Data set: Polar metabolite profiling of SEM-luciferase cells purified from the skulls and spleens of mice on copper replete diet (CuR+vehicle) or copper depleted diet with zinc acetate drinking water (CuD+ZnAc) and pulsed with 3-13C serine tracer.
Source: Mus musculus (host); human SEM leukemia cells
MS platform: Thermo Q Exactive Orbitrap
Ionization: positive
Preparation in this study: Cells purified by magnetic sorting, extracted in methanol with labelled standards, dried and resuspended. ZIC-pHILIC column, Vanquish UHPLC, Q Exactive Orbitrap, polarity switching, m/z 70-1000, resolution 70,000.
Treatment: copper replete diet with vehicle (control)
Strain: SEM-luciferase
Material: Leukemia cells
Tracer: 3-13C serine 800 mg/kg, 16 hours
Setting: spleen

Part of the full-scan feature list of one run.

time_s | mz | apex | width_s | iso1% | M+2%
58 | 272.214 | 1.0e5 | 13 | - | -
60 | 85.076 | 1.3e6 | 7 | - | -
60 | 98.071 | 1.1e6 | 7 | - | -
60 | 103.086 | 5.0e5 | 15 | - | -
60 | 117.065 | 1.5e5 | 33 | - | -
60 | 87.055 | 1.3e5 | 16 | - | -
60 | 86.060 | 1.1e5 | 30 | - | -
60 | 137.096 | 1.0e5 | 12 | - | -
60 | 99.091 | 1.0e5 | 14 | - | -
61 | 87.091 | 5.1e5 | 8 | - | -
61 | 333.286 | 1.2e5 | 87 | - | -
62 | 212.210 | 9.9e4 | 22 | - | -
62 | 651.437 | 9.7e4 | 14 | - | -
63 | 139.086 | 1.3e5 | 15 | - | -
64 | 71.938 | 7.5e5 | 6 | - | -
64 | 99.055 | 1.1e5 | 41 | - | -
65 | 336.297 | 1.4e5 | 89 | - | -
65 | 102.091 | 1.1e5 | 57 | - | -
67 | 354.211 | 1.3e5 | 67 | - | -
67 | 301.129 | 1.1e5 | 46 | - | -
67 | 377.307 | 1.1e5 | 55 | - | -
68 | 368.148 | 9.7e4 | 16 | - | -
69 | 250.171 | 4.1e5 | 86 | - | -
69 | 517.322 | 1.3e5 | 14 | - | -
69 | 230.135 | 1.2e5 | 62 | - | -
69 | 216.976 | 1.1e5 | 70 | - | -
69 | 343.279 | 9.7e4 | 18 | - | -
70 | 266.165 | 1.5e5 | 81 | - | -
74 | 162.091 | 1.1e5 | 67 | - | -
75 | 85.076 | 1.2e6 | 5 | - | -
75 | 71.939 | 1.0e6 | 11 | - | -
75 | 98.071 | 1.0e6 | 8 | - | -
75 | 240.155 | 1.0e5 | 12 | - | -
75 | 420.296 | 1.0e5 | 34 | - | -
75 | 309.215 | 9.8e4 | 52 | - | -
76 | 357.130 | 2.4e5 | 59 | - | -
76 | 234.181 | 1.0e5 | 43 | - | -
77 | 298.335 | 2.4e5 | 40 | - | -
77 | 78.955 | 1.3e5 | 53 | - | -
77 | 277.190 | 1.2e5 | 36 | - | -
77 | 269.203 | 1.1e5 | 71 | - | -
77 | 449.340 | 1.0e5 | 57 | - | -
78 | 143.081 | 1.0e5 | 14 | - | -
79 | 115.050 | 1.2e5 | 37 | - | -
79 | 296.247 | 1.1e5 | 70 | - | -
81 | 135.080 | 1.0e5 | 42 | - | -
81 | 446.360 | 1.0e5 | 11 | - | -
82 | 518.223 | 1.5e5 | 70 | - | -
84 | 73.076 | 9.8e5 | 8 | - | -
84 | 144.927 | 6.3e5 | 91 | - | -
84 | 97.076 | 3.4e5 | 11 | - | -
84 | 125.082 | 2.6e5 | 32 | - | -
84 | 179.092 | 1.5e5 | 34 | - | -
84 | 517.322 | 1.3e5 | 21 | - | -
84 | 175.097 | 1.2e5 | 25 | - | -
84 | 439.356 | 1.2e5 | 77 | - | -
84 | 213.096 | 1.1e5 | 18 | - | -
84 | 326.291 | 1.0e5 | 15 | - | -
85 | 85.076 | 1.6e6 | 8 | - | -
85 | 126.102 | 6.1e5 | 5 | - | -
85 | 103.086 | 5.6e5 | 11 | - | -
85 | 128.118 | 4.3e5 | 14 | - | -
85 | 87.091 | 4.1e5 | 11 | - | -
85 | 119.081 | 4.0e5 | 15 | - | -
85 | 163.097 | 2.0e5 | 33 | - | -
85 | 138.102 | 1.6e5 | 28 | - | -
85 | 149.081 | 1.4e5 | 51 | - | -
85 | 150.102 | 1.3e5 | 33 | - | -
85 | 258.162 | 1.2e5 | 32 | - | -
85 | 173.136 | 1.1e5 | 9 | - | -
85 | 278.111 | 9.8e4 | 11 | - | -
88 | 408.286 | 2.1e5 | 59 | - | -
88 | 385.159 | 1.8e5 | 57 | - | -
88 | 196.132 | 1.0e5 | 15 | - | -
89 | 448.207 | 1.1e5 | 28 | - | -
90 | 435.194 | 1.7e5 | 59 | - | -
90 | 186.196 | 1.0e5 | 9 | - | -
90 | 376.299 | 1.0e5 | 46 | - | -
92 | 71.939 | 1.1e6 | 5 | - | -
95 | 71.938 | 7.6e5 | 8 | - | -
95 | 312.264 | 1.1e5 | 53 | - | -
97 | 334.296 | 1.4e5 | 83 | - | -
98 | 126.102 | 5.1e5 | 10 | - | -
98 | 877.533 | 2.9e5 | 7 | - | -
98 | 457.294 | 2.4e5 | 7 | - | -
98 | 793.466 | 2.2e5 | 5 | - | -
99 | 902.546 | 1.5e6 | 8 | 45 | -
99 | 577.484 | 1.3e6 | 8 | 38 | -
99 | 840.543 | 1.3e6 | 7 | 56 | -
99 | 810.495 | 1.2e6 | 9 | 62 | -
99 | 784.479 | 1.1e6 | 12 | 44 | -
99 | 834.496 | 1.1e6 | 7 | 56 | -
99 | 816.542 | 1.0e6 | 7 | 50 | -
99 | 887.534 | 1.0e6 | 8 | 74 | 28
99 | 792.547 | 9.6e5 | 7 | - | -
99 | 337.259 | 9.6e5 | 7 | - | -
99 | 339.273 | 8.3e5 | 10 | 31 | -
99 | 361.257 | 7.5e5 | 9 | - | -
99 | 909.518 | 7.3e5 | 8 | 73 | -
99 | 862.528 | 6.4e5 | 8 | 55 | -
99 | 771.482 | 5.9e5 | 8 | - | -
99 | 832.481 | 5.5e5 | 7 | - | -
99 | 385.254 | 5.4e5 | 14 | - | -
99 | 603.500 | 5.2e5 | 7 | 59 | -
99 | 429.264 | 5.1e5 | 10 | - | -
99 | 885.518 | 4.8e5 | 7 | - | -
99 | 886.527 | 4.7e5 | 7 | - | -
99 | 860.514 | 4.5e5 | 7 | 77 | -
99 | 864.545 | 4.3e5 | 7 | 57 | -
99 | 443.279 | 4.2e5 | 9 | - | -
99 | 625.485 | 3.9e5 | 10 | - | -
99 | 599.469 | 3.7e5 | 8 | - | -
99 | 884.514 | 3.3e5 | 6 | - | -
99 | 601.484 | 3.2e5 | 6 | - | -
99 | 389.285 | 3.1e5 | 5 | - | -
99 | 819.482 | 3.1e5 | 6 | - | -
99 | 797.499 | 2.8e5 | 13 | 81 | -
99 | 326.364 | 2.7e5 | 44 | - | -
99 | 626.487 | 2.7e5 | 6 | - | -
99 | 858.495 | 2.4e5 | 5 | - | -
99 | 817.466 | 2.0e5 | 6 | - | -
100 | 930.398 | 8.6e5 | 7 | 57 | -
100 | 749.499 | 5.9e5 | 11 | - | -
100 | 808.480 | 5.9e5 | 10 | 66 | -
100 | 786.494 | 5.5e5 | 10 | 50 | -
100 | 84.507 | 5.3e5 | 5 | - | -
100 | 387.270 | 3.7e5 | 7 | - | -
100 | 762.497 | 3.6e5 | 6 | - | -
100 | 774.509 | 3.5e5 | 13 | 72 | -
100 | 776.523 | 3.4e5 | 6 | - | -
100 | 533.316 | 3.3e5 | 9 | - | -
100 | 907.502 | 2.6e5 | 7 | - | -
100 | 856.482 | 2.4e5 | 7 | - | -
100 | 821.499 | 2.0e5 | 6 | - | -
102 | 90.065 | 7.9e5 | 7 | - | -
102 | 878.542 | 6.9e5 | 11 | 65 | -
102 | 880.558 | 6.3e5 | 14 | 56 | -
102 | 943.395 | 6.1e5 | 8 | - | -
102 | 876.529 | 5.9e5 | 8 | - | -
102 | 885.339 | 5.7e5 | 7 | - | -
103 | 902.365 | 1.5e6 | 9 | 49 | 19
103 | 752.526 | 1.5e6 | 60 | 51 | -
103 | 750.510 | 1.3e6 | 36 | - | -
103 | 743.508 | 1.0e6 | 21 | - | -
103 | 616.142 | 9.8e5 | 18 | 57 | -
103 | 87.397 | 7.0e5 | 7 | - | -
103 | 868.622 | 4.7e5 | 13 | - | -
103 | 882.574 | 4.7e5 | 16 | - | -
103 | 861.588 | 4.6e5 | 28 | - | -
103 | 822.604 | 4.1e5 | 9 | - | -
103 | 498.773 | 4.0e5 | 7 | - | -
103 | 717.492 | 3.3e5 | 6 | - | -
103 | 658.505 | 1.9e5 | 6 | - | -
104 | 792.520 | 7.7e5 | 33 | 71 | -
104 | 585.192 | 6.7e5 | 19 | - | -
104 | 719.311 | 5.0e5 | 9 | - | -
104 | 824.582 | 3.6e5 | 5 | - | -
104 | 821.593 | 3.0e5 | 10 | - | -
104 | 691.280 | 2.9e5 | 6 | - | -
104 | 483.034 | 2.8e5 | 6 | - | -
105 | 790.504 | 8.4e5 | 29 | 73 | -
105 | 125.090 | 8.2e5 | 11 | - | -
105 | 674.253 | 5.5e5 | 11 | - | -
105 | 844.622 | 4.6e5 | 28 | - | -
105 | 728.487 | 4.0e5 | 16 | - | -
105 | 672.237 | 3.5e5 | 7 | - | -
105 | 819.609 | 3.2e5 | 6 | - | -
105 | 719.934 | 2.3e5 | 6 | - | -
105 | 721.326 | 2.1e5 | 6 | - | -
106 | 718.540 | 1.6e6 | 25 | 49 | -
106 | 742.503 | 1.5e6 | 34 | - | -
106 | 84.507 | 1.5e6 | 24 | - | -
106 | 720.555 | 1.4e6 | 23 | - | -
106 | 87.399 | 1.4e6 | 23 | - | -
106 | 89.842 | 1.4e6 | 24 | - | -
106 | 772.552 | 1.3e6 | 30 | 56 | -
106 | 420.309 | 1.3e6 | 22 | 25 | -
106 | 87.063 | 1.3e6 | 24 | - | -
106 | 90.066 | 1.2e6 | 22 | - | -
106 | 184.072 | 1.1e6 | 38 | - | -
106 | 89.618 | 1.1e6 | 24 | - | -
106 | 84.620 | 1.1e6 | 24 | - | -
106 | 87.061 | 1.1e6 | 24 | - | -
106 | 745.523 | 1.1e6 | 23 | - | -
106 | 84.396 | 9.8e5 | 24 | - | -
106 | 774.567 | 9.0e5 | 23 | 47 | -
106 | 89.840 | 9.0e5 | 24 | - | -
106 | 87.174 | 8.9e5 | 17 | - | -
106 | 794.535 | 8.3e5 | 21 | 59 | -
106 | 87.398 | 8.3e5 | 25 | - | -
106 | 89.616 | 8.1e5 | 24 | - | -
106 | 84.394 | 8.0e5 | 24 | - | -
106 | 84.618 | 8.0e5 | 24 | - | -
106 | 87.287 | 7.9e5 | 31 | - | -
106 | 755.509 | 7.9e5 | 30 | - | -
106 | 773.592 | 7.6e5 | 25 | - | -
106 | 89.953 | 7.5e5 | 24 | - | -
106 | 747.538 | 7.2e5 | 29 | - | -
106 | 420.247 | 7.2e5 | 10 | - | -
106 | 816.589 | 7.1e5 | 52 | - | -
106 | 87.511 | 6.6e5 | 32 | - | -
106 | 870.966 | 6.5e5 | 17 | - | -
106 | 90.177 | 6.0e5 | 28 | - | -
106 | 704.487 | 5.9e5 | 19 | - | -
106 | 89.952 | 5.6e5 | 28 | - | -
106 | 87.285 | 5.6e5 | 30 | - | -
106 | 778.504 | 5.5e5 | 10 | - | -
106 | 89.729 | 5.4e5 | 22 | - | -
106 | 716.488 | 5.4e5 | 31 | - | -
106 | 87.509 | 5.0e5 | 21 | - | -
106 | 771.538 | 4.6e5 | 22 | - | -
106 | 90.176 | 4.6e5 | 19 | - | -
106 | 464.768 | 4.4e5 | 10 | - | -
106 | 89.728 | 4.3e5 | 19 | - | -
106 | 81.392 | 4.3e5 | 15 | - | -
106 | 461.332 | 3.7e5 | 14 | - | -
106 | 822.568 | 3.7e5 | 14 | - | -
106 | 84.061 | 3.4e5 | 11 | - | -
106 | 85.398 | 3.3e5 | 8 | - | -
106 | 562.117 | 3.2e5 | 8 | - | -
106 | 92.508 | 3.2e5 | 7 | - | -
106 | 819.575 | 2.6e5 | 6 | - | -
106 | 719.508 | 2.6e5 | 7 | - | -
106 | 92.283 | 2.4e5 | 7 | - | -
106 | 869.626 | 2.3e5 | 8 | - | -
107 | 778.447 | 1.5e6 | 17 | 42 | -
107 | 792.558 | 1.4e6 | 30 | 61 | -
107 | 796.551 | 1.2e6 | 24 | 58 | -
107 | 442.256 | 9.1e5 | 10 | - | -
107 | 436.316 | 9.1e5 | 19 | - | -
107 | 828.520 | 7.2e5 | 59 | 62 | -
107 | 748.494 | 7.1e5 | 13 | - | -
107 | 441.762 | 6.3e5 | 16 | - | -
107 | 841.595 | 5.5e5 | 18 | - | -
107 | 81.394 | 5.3e5 | 19 | - | -
107 | 512.382 | 5.0e5 | 19 | - | -
107 | 87.173 | 4.1e5 | 13 | - | -
107 | 357.198 | 3.9e5 | 11 | - | -
107 | 408.346 | 3.6e5 | 8 | - | -
107 | 92.732 | 3.2e5 | 9 | - | -
107 | 84.059 | 2.8e5 | 7 | - | -
109 | 446.966 | 1.0e6 | 19 | - | -
109 | 239.123 | 1.0e6 | 26 | - | -
109 | 369.219 | 9.0e5 | 10 | - | -
109 | 528.376 | 8.7e5 | 17 | - | -
109 | 400.232 | 7.6e5 | 36 | - | -
109 | 486.279 | 7.3e5 | 16 | - | -
109 | 90.064 | 6.8e5 | 38 | - | -
109 | 340.232 | 6.8e5 | 19 | - | -
109 | 751.514 | 6.1e5 | 38 | - | -
109 | 742.540 | 5.1e5 | 17 | - | -
109 | 78.174 | 4.8e5 | 13 | - | -
109 | 675.407 | 3.9e5 | 7 | - | -
109 | 526.280 | 3.6e5 | 8 | - | -
109 | 78.173 | 3.2e5 | 9 | - | -
109 | 570.423 | 3.1e5 | 14 | - | -
110 | 746.534 | 1.6e6 | 33 | - | -
110 | 396.309 | 1.4e6 | 23 | - | -
110 | 477.350 | 1.4e6 | 23 | - | -
110 | 440.332 | 1.1e6 | 23 | - | -
110 | 822.473 | 1.1e6 | 13 | - | -
110 | 770.532 | 9.5e5 | 63 | - | -
110 | 484.354 | 8.6e5 | 22 | - | -
110 | 448.337 | 6.6e5 | 28 | - | -
110 | 862.599 | 6.5e5 | 37 | - | -
110 | 384.752 | 6.3e5 | 18 | - | -
110 | 572.402 | 5.9e5 | 16 | - | -
110 | 866.608 | 5.9e5 | 38 | - | -
110 | 299.150 | 5.7e5 | 16 | - | -
110 | 738.472 | 5.3e5 | 18 | - | -
110 | 556.408 | 5.3e5 | 22 | - | -
110 | 616.428 | 5.1e5 | 10 | - | -
110 | 505.381 | 5.0e5 | 19 | - | -
110 | 364.325 | 4.4e5 | 6 | - | -
110 | 752.485 | 4.1e5 | 13 | - | -
110 | 599.355 | 3.4e5 | 9 | - | -
110 | 508.288 | 3.2e5 | 7 | - | -
110 | 731.572 | 3.0e5 | 8 | - | -
110 | 692.525 | 2.8e5 | 11 | - | -
111 | 352.143 | 1.4e6 | 10 | - | -
111 | 701.524 | 1.2e6 | 24 | - | -
111 | 463.337 | 7.6e5 | 21 | - | -
111 | 424.340 | 6.8e5 | 25 | - | -
111 | 748.581 | 6.5e5 | 40 | - | -
111 | 275.104 | 4.0e5 | 8 | - | -
111 | 442.758 | 3.7e5 | 8 | - | -
112 | 336.296 | 1.4e6 | 24 | - | -
112 | 352.289 | 1.4e6 | 23 | - | -
112 | 380.172 | 1.3e6 | 11 | - | -
112 | 790.589 | 1.2e6 | 25 | - | -
112 | 335.265 | 7.6e5 | 24 | - | -
112 | 468.360 | 6.7e5 | 19 | - | -
112 | 322.245 | 6.4e5 | 8 | - | -
112 | 470.039 | 6.2e5 | 24 | - | -
112 | 304.288 | 5.8e5 | 23 | - | -
112 | 820.588 | 5.8e5 | 32 | - | -
112 | 326.994 | 5.1e5 | 16 | - | -
112 | 818.572 | 4.6e5 | 19 | - | -
112 | 502.010 | 4.6e5 | 14 | - | -
112 | 237.107 | 4.2e5 | 7 | - | -
112 | 675.510 | 4.1e5 | 11 | - | -
112 | 350.289 | 4.1e5 | 7 | - | -
112 | 81.618 | 3.2e5 | 13 | - | -
113 | 754.505 | 1.6e6 | 30 | - | -
113 | 772.587 | 1.6e6 | 24 | - | -
113 | 470.266 | 1.4e6 | 17 | - | -
113 | 457.277 | 1.0e6 | 68 | - | -
113 | 464.267 | 9.2e5 | 16 | - | -
113 | 380.317 | 8.7e5 | 28 | - | -
113 | 426.246 | 7.7e5 | 18 | - | -
113 | 498.279 | 6.2e5 | 16 | - | -
113 | 706.554 | 6.1e5 | 18 | - | -
113 | 395.270 | 5.4e5 | 17 | - | -
113 | 294.216 | 4.6e5 | 5 | - | -
113 | 473.235 | 3.8e5 | 5 | - | -
113 | 863.603 | 3.7e5 | 17 | - | -
114 | 482.294 | 1.3e6 | 22 | - | -
114 | 423.753 | 1.3e6 | 21 | 29 | -
114 | 465.758 | 9.1e5 | 8 | - | -
114 | 840.591 | 8.6e5 | 59 | - | -
114 | 489.284 | 8.0e5 | 25 | - | -
114 | 650.403 | 6.9e5 | 11 | - | -
114 | 721.559 | 6.5e5 | 34 | - | -
114 | 428.348 | 6.2e5 | 30 | - | -
114 | 509.278 | 5.6e5 | 8 | - | -
114 | 823.477 | 5.3e5 | 13 | - | -
114 | 469.948 | 4.9e5 | 17 | - | -
114 | 718.504 | 4.9e5 | 29 | - | -
114 | 866.502 | 4.6e5 | 14 | - | -
114 | 720.519 | 4.5e5 | 13 | - | -
114 | 397.313 | 4.4e5 | 10 | - | -
114 | 829.488 | 4.1e5 | 10 | - | -
114 | 864.592 | 3.8e5 | 21 | - | -
115 | 467.272 | 1.4e6 | 21 | - | -
115 | 487.268 | 9.3e5 | 15 | - | -
115 | 868.481 | 8.3e5 | 18 | - | -
115 | 872.513 | 7.9e5 | 18 | - | -
115 | 541.299 | 7.2e5 | 21 | - | -
115 | 511.293 | 6.9e5 | 9 | - | -
115 | 575.171 | 6.5e5 | 19 | - | -
115 | 818.606 | 6.1e5 | 59 | - | -
115 | 466.300 | 5.7e5 | 23 | - | -
115 | 720.404 | 5.7e5 | 21 | - | -
115 | 332.317 | 5.4e5 | 52 | - | -
115 | 702.530 | 5.2e5 | 17 | - | -
115 | 527.960 | 5.0e5 | 15 | - | -
115 | 756.156 | 4.9e5 | 15 | - | -
115 | 811.636 | 4.7e5 | 30 | - | -
115 | 480.278 | 4.5e5 | 21 | - | -
117 | 370.716 | 1.1e6 | 18 | - | -
117 | 760.432 | 1.1e6 | 18 | 92 | -
117 | 813.649 | 6.9e5 | 30 | 49 | -
117 | 583.220 | 6.4e5 | 17 | - | -
117 | 448.316 | 4.4e5 | 16 | - | -
117 | 272.214 | 4.1e5 | 16 | - | -
118 | 355.203 | 1.3e6 | 18 | - | -
118 | 828.484 | 1.2e6 | 21 | - | -
118 | 399.725 | 1.1e6 | 21 | - | -
118 | 782.440 | 8.7e5 | 24 | - | -
118 | 698.409 | 8.5e5 | 16 | - | -
118 | 513.286 | 6.6e5 | 17 | - | -
118 | 474.763 | 6.5e5 | 19 | - | -
118 | 366.281 | 5.7e5 | 36 | - | -
118 | 519.287 | 5.3e5 | 21 | - | -
118 | 321.228 | 5.1e5 | 21 | - | -
118 | 438.272 | 5.0e5 | 6 | - | -
118 | 510.322 | 4.7e5 | 8 | - | -
119 | 473.980 | 1.2e6 | 22 | - | -
119 | 629.350 | 1.2e6 | 19 | - | -
119 | 243.177 | 6.0e5 | 18 | - | -
119 | 483.604 | 4.8e5 | 17 | - | -
120 | 824.453 | 1.3e6 | 22 | 40 | -
120 | 632.350 | 1.1e6 | 19 | 37 | -
120 | 676.377 | 8.8e5 | 19 | - | -
120 | 482.330 | 6.8e5 | 23 | - | -
120 | 592.355 | 6.2e5 | 16 | - | -
120 | 380.232 | 6.1e5 | 15 | - | -
120 | 527.626 | 5.5e5 | 19 | - | -
120 | 386.307 | 4.8e5 | 8 | - | -
120 | 452.753 | 4.0e5 | 13 | - | -
120 | 72.489 | 3.5e5 | 7 | - | -
121 | 427.336 | 1.4e6 | 23 | - | -
121 | 326.695 | 8.2e5 | 10 | - | -
121 | 368.700 | 7.9e5 | 21 | - | -
121 | 247.220 | 7.9e5 | 22 | - | -
121 | 782.944 | 6.9e5 | 17 | - | -
121 | 322.281 | 5.2e5 | 15 | - | -
121 | 589.327 | 4.7e5 | 13 | - | -
121 | 350.310 | 4.2e5 | 29 | - | -
121 | 430.354 | 4.0e5 | 10 | - | -
121 | 313.131 | 3.8e5 | 9 | - | -
121 | 510.358 | 3.6e5 | 7 | - | -
122 | 424.319 | 1.6e6 | 23 | 31 | -
122 | 291.243 | 1.4e6 | 23 | - | -
122 | 465.256 | 1.1e6 | 21 | - | -
122 | 512.952 | 6.6e5 | 23 | - | -
122 | 266.068 | 5.4e5 | 15 | - | -
122 | 415.188 | 4.7e5 | 19 | - | -
122 | 709.482 | 4.4e5 | 55 | - | -
122 | 316.198 | 3.6e5 | 14 | - | -
